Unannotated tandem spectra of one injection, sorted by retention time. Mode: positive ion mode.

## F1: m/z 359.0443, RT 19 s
# Ion m/z	int
62.9826	8.0
132.0034	7.8
199.9909	16.4
204.0246	12.6
255.0330	8.3
257.0486	7.3
269.0487	52.1
287.0593	16.0
301.0387	13.4
359.0441	100.0

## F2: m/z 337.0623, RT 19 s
# Ion m/z	int
132.0034	14.7
138.0527	6.4
175.0456	7.7
203.0769	13.8
204.0245	27.3
217.0561	6.1
233.0510	6.3
247.0667	6.0
279.0565	16.3
337.0621	100.0

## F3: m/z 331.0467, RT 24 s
# Ion m/z	int
56.9656	35.7
181.0651	14.7
199.0757	27.5
225.0549	69.9
243.0655	66.9
261.0762	14.4
269.0448	36.9
287.0552	100.0
305.0659	35.4
331.0489	84.9

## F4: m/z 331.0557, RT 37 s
# Ion m/z	int
56.9656	23.1
164.0235	8.2
199.0758	16.1
225.0550	40.1
243.0655	42.4
261.0760	10.2
269.0447	23.8
287.0553	63.2
305.0659	20.1
331.0527	100.0

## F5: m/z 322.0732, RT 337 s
# Ion m/z	int
121.0287	12.2
122.0320	8.9
140.9917	27.3
141.9951	18.6
235.0335	31.0
236.0370	100.0
322.0740	6.9

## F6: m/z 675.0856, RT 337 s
# Ion m/z	int
56.9656	9.8
124.9915	3.7
143.0017	25.8
161.0123	100.0
179.0229	29.5
184.0287	3.0
357.0195	5.5
375.0311	80.8
393.0418	38.9
398.0481	5.3

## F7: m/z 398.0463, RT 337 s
# Ion m/z	int
56.9656	6.7
119.0861	4.8
124.9919	3.9
143.0016	28.9
161.0123	100.0
179.0229	18.9
184.0282	3.9
357.0200	5.1
375.0310	42.2
393.0423	15.2

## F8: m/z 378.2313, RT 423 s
# Ion m/z	int
127.9124	2.0
335.1670	5.2
337.2074	38.6
355.2166	100.0
373.2266	26.5
378.2307	3.4

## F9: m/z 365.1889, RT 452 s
# Ion m/z	int
95.0863	6.1
279.1043	9.3
281.1204	25.3
283.1349	12.2
299.1310	19.0
301.1465	100.0
319.1570	63.9
324.1618	11.7
342.1729	7.2
347.2949	7.5

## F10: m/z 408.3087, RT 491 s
# Ion m/z	int
81.0192	100.0
94.0270	32.1
150.0892	13.5
164.1045	15.1
178.1200	13.1
206.1517	11.5
221.1759	13.6
236.1618	9.4
250.1781	66.2
266.1726	20.5

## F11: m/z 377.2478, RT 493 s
# Ion m/z	int
81.0706	3.7
95.0864	4.9
97.0654	3.9
109.1019	3.8
121.1017	3.3
135.1172	3.4
295.1944	23.7
313.2054	100.0
331.2160	43.3
336.2213	3.6

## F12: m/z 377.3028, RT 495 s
# Ion m/z	int
56.9655	1.4
81.0705	2.0
95.0860	1.7
107.0860	1.4
109.1018	2.5
295.1945	9.5
313.2052	51.5
331.2159	22.9
336.2198	1.7
377.3028	100.0

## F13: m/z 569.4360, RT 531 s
# Ion m/z	int
57.0707	24.0
111.0446	15.6
125.0963	17.2
157.1016	69.3
219.1748	29.3
236.1197	8.4
251.1424	13.0
307.2066	32.3
363.2685	84.3
569.4368	100.0

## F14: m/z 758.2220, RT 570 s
# Ion m/z	int
73.0475	21.5
91.0581	58.9
149.0450	15.6
167.0556	49.5
225.0433	24.8
239.0955	28.7
299.0619	100.0
344.9767	14.5
355.0706	13.4
359.0288	35.4

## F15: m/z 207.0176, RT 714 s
# Ion m/z	int
115.9644	100.0
116.9722	6.8
133.9747	43.9
156.9907	6.2
165.9910	7.5
184.0016	12.4

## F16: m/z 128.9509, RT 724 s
# Ion m/z	int
59.9311	9.4
69.9344	4.9
77.0018	12.0
85.0075	46.6
86.0070	100.0
94.0128	7.6
95.0123	10.0
111.9688	26.4
118.9678	11.6
122.0196	29.5

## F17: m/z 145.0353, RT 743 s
# Ion m/z	int
62.9299	3.4
97.0082	10.0
104.0090	2.3
121.9665	16.8
122.0196	100.0
145.0355	3.0

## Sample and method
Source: Homo sapiens
Mass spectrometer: Q Exactive
Study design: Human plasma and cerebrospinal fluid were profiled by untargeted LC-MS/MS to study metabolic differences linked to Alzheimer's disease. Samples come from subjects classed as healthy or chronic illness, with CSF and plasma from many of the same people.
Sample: method: C18 reverse phase, positive mode, Q Exactive; material: blood plasma; extract: methanol-water (4:1); clinical group: healthy
Project: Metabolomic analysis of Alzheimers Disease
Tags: Alzheimer's, Plasma, CSF
Repository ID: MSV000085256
